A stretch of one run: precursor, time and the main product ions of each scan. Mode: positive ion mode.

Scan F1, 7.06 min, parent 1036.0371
115.038 31
115.056 13
120.939 13
149.016 10
151.007 13
172.984 9
175.030 12
227.093 10
229.009 12
244.897 10
261.020 9
344.183 11
494.856 10
495.373 10
522.281 10
526.507 13
547.539 14
586.809 9
618.859 9
649.850 13
814.954 11
841.839 10
848.873 12
904.567 10
943.985 100
944.983 31
946.971 11
983.002 9

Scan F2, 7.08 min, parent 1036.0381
93.054 7
115.035 22
117.038 8
222.877 8
306.858 11
348.033 10
370.200 8
463.104 8
523.622 10
526.496 10
527.039 11
603.208 9
609.710 9
679.211 9
685.411 10
686.916 8
688.418 10
787.590 9
831.901 10
840.472 13
842.681 10
922.007 8
933.870 10
943.989 100
944.696 8
944.993 23
953.276 10
1033.694 8

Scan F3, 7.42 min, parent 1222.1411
98.868 9
108.940 8
142.946 12
204.052 11
236.056 9
241.293 6
251.988 10
299.165 10
301.138 100
302.145 21
439.012 12
499.950 14
535.295 9
540.307 10
572.318 6
696.112 8
790.282 11
825.715 11
830.028 13
884.188 7
925.246 8
927.115 6
933.087 7
946.060 9
977.084 6
1097.965 7
1139.131 7
1220.011 8

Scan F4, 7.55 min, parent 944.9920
140.071 59
140.955 59
163.052 49
217.098 83
250.894 59
275.769 59
279.219 70
341.294 48
371.134 74
449.364 48
455.177 58
486.051 54
511.880 65
520.769 57
531.888 57
573.846 74
588.978 75
676.102 67
685.500 52
756.877 54
780.898 57
795.829 54
807.294 52
821.909 48
899.611 49
941.631 52
943.402 70
944.995 100

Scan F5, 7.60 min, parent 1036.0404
77.966 9
115.037 21
208.053 10
241.015 11
251.080 11
276.916 10
303.995 9
376.288 10
391.269 10
450.849 8
641.903 9
663.026 12
689.426 8
698.165 8
724.424 8
755.156 10
761.500 12
804.862 11
830.968 9
922.080 9
943.206 8
943.989 100
944.145 23
944.989 24
962.271 11
978.477 8
1018.997 8
1021.067 9

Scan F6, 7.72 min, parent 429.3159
110.066 12
116.985 9
139.925 12
140.064 13
166.892 8
178.078 13
191.177 10
202.095 11
208.960 13
224.930 8
247.136 8
250.960 8
265.125 9
293.121 9
305.251 10
311.289 18
313.267 14
313.309 10
324.219 15
333.270 8
339.208 8
357.228 12
357.269 13
368.350 11
369.264 16
371.165 12
373.226 16
429.318 100

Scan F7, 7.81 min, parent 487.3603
140.066 10
151.007 10
170.998 9
171.045 14
175.036 10
176.068 13
177.029 9
240.115 9
245.115 9
252.898 14
252.999 11
265.186 9
285.006 10
299.193 10
317.135 14
337.292 13
343.229 10
349.373 10
366.176 9
371.958 10
375.194 11
376.851 10
399.161 9
413.171 12
432.096 10
485.188 9
485.324 10
487.357 100

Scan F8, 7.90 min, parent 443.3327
79.058 13
107.085 9
123.118 11
128.061 11
140.903 9
156.146 11
158.022 9
181.115 10
219.109 11
220.167 12
227.001 9
230.981 10
246.983 9
251.156 10
253.179 11
277.137 11
283.263 13
284.265 8
297.281 8
340.014 8
340.307 9
341.194 11
345.187 10
355.205 9
358.156 9
380.240 12
400.791 11
443.332 100

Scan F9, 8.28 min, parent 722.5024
109.098 12
132.101 13
162.049 10
184.170 10
184.896 13
192.956 12
205.198 15
261.142 12
267.080 13
333.277 9
339.116 10
365.218 9
440.225 13
453.178 9
474.918 11
492.030 9
496.259 10
522.326 11
552.324 10
552.500 10
578.518 20
607.384 10
612.162 10
663.455 11
669.245 10
685.434 100
686.452 13
703.949 9

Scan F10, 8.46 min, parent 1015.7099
135.005 7
205.081 6
281.693 5
337.011 5
353.248 5
354.269 5
354.299 7
366.934 5
368.104 5
376.855 8
392.335 7
434.877 5
475.273 6
513.347 6
554.459 6
652.030 5
685.318 5
685.435 100
686.436 41
686.620 5
687.438 22
690.072 5
690.636 5
693.167 5
700.067 5
704.471 7
829.364 5
866.496 5

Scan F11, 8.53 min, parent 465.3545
88.986 7
102.092 27
170.048 8
185.126 8
209.072 8
225.138 7
230.760 6
233.252 8
253.110 7
282.244 6
297.922 8
311.293 88
312.291 9
320.152 6
328.315 17
353.225 14
367.742 6
368.351 100
369.349 22
377.210 7
383.312 6
406.458 7
410.416 9
411.766 9
412.367 6
423.441 7
425.350 6
465.352 96

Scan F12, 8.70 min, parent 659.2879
73.941 11
133.083 13
136.060 15
175.151 11
222.121 10
251.052 13
257.834 10
320.248 10
343.207 10
362.416 13
363.166 11
383.154 10
385.955 14
402.185 15
416.726 11
438.516 12
439.206 42
440.216 14
492.895 10
495.262 100
496.275 14
551.331 83
552.336 20
569.692 10
607.391 53
608.379 11
611.729 11
659.286 74

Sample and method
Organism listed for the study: Homo sapiens
Acquired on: maXis
Preparation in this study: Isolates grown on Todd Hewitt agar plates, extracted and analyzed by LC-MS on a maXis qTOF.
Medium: Todd Hewitt agar
Material: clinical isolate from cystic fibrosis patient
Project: CF Strains Todd Hewitt Agar
